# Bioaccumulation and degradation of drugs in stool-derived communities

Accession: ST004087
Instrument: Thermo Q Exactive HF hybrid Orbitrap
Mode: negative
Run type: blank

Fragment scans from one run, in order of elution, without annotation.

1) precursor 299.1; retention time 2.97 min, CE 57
- very strong: 209.1	271.1
- strong: 67.2	67.4	67.7	79.0	83.9	85.5	87.8	97.6	124.5	180.7	191.1	267.6	282.4

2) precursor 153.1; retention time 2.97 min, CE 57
- very strong: 153.1
- medium: 64.9	72.2	79.0	84.7	89.2

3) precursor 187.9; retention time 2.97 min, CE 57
- very strong: 99.9
- strong: 115.9
- medium: 59.8	105.5	116.9	131.8	152.1

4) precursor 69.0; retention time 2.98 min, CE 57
- very strong: 69.0
- medium: 52.7	56.0	59.6
- weak: 59.0

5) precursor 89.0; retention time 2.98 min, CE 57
- very strong: 89.0
- strong: 51.5	63.1	71.7

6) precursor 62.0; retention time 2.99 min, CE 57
- very strong: 62.0
- weak: 54.9	60.2

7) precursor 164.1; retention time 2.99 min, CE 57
- very strong: 147.0	164.1
- strong: 62.0	72.0	89.9	93.4	128.9	155.9
- medium: 52.4	98.8

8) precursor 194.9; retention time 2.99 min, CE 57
- very strong: 194.9
- strong: 79.0	92.9	97.0	177.9
- medium: 53.1	77.0	96.7	116.9	136.3	145.4	176.9

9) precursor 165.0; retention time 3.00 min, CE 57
- very strong: 79.0	97.0
- medium: 57.5	66.6	92.5	126.3

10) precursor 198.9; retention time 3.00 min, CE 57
- very strong: 79.0	154.9
- medium: 50.5	50.7	63.0	64.9	133.4	148.4	169.9

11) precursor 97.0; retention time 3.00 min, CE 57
- very strong: 79.0
- medium: 97.0
- weak: 97.0

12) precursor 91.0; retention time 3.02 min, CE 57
- very strong: 90.9
- strong: 53.8	77.1

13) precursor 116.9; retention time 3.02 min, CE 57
- very strong: 99.9	116.9
- weak: 73.0	116.9

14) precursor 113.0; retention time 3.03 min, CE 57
- very strong: 69.0
- weak: 113.0

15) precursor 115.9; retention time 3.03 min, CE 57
- very strong: 99.9	115.9
- medium: 84.2	98.1	116.1
- weak: 70.8	72.9	76.0	96.6

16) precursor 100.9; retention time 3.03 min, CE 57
- very strong: 100.9
- strong: 52.4	87.0	100.9

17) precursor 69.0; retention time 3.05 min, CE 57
- very strong: 69.0
- weak: 63.1	65.6

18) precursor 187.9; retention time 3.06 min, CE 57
- very strong: 99.9
- strong: 115.9

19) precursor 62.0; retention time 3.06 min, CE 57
- very strong: 62.0
- weak: 52.5	53.2

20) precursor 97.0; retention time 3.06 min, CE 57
- very strong: 79.0
- strong: 97.0
- medium: 80.0	97.0

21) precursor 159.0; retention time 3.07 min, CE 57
- very strong: 103.0	131.0
- medium: 53.7	53.9	55.4	71.7

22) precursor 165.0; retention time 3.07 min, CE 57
- very strong: 79.0	97.0	97.0
- medium: 51.8	53.9	54.7	67.3	69.4	94.1	121.0	136.9

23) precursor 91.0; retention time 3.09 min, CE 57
- very strong: 90.9
- strong: 59.8	69.8	71.8

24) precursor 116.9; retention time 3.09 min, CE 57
- very strong: 99.9	116.9
- medium: 73.0
- weak: 68.0	71.8	86.0	93.6	115.4

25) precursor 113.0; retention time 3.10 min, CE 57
- very strong: 69.0
- medium: 113.0

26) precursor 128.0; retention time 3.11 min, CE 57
- very strong: 128.0
- medium: 58.6

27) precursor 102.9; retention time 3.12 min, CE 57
- very strong: 57.3	69.8	96.4	98.5	102.6

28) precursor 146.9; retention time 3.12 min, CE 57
- very strong: 62.0	87.9	102.9
- strong: 123.9
- medium: 53.6	101.4

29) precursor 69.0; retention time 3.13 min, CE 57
- very strong: 69.0
- medium: 62.5
- weak: 59.0	65.2

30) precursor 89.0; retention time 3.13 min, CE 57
- very strong: 89.0
- strong: 63.4	71.5	75.5	82.8	86.6

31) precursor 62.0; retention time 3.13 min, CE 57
- very strong: 62.0

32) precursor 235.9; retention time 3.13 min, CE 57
- very strong: 52.3	55.7	56.4	119.4	121.7	150.4	153.7	225.1

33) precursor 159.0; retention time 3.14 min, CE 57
- very strong: 103.0	131.0
- medium: 60.7	155.9	159.0

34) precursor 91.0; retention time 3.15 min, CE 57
- very strong: 50.5	50.8	51.8	56.1	57.7	57.9	58.8	59.0	59.7	60.2	60.5	62.5	63.3	65.9	68.1	69.0	71.6	75.7	76.5	82.2	85.0	90.9

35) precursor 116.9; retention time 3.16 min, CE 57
- very strong: 99.9	116.9
- weak: 51.3	52.5	56.7	63.9	67.0	67.2	81.4	93.1

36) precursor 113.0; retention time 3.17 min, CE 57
- very strong: 69.0
- weak: 113.0

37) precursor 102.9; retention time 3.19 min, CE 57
- very strong: 52.5	80.5	87.9	88.8

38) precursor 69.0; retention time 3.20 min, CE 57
- very strong: 69.0
- weak: 54.9	58.3	59.9

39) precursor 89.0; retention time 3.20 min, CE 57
- very strong: 89.0
- strong: 72.8

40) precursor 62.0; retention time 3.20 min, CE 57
- very strong: 62.0
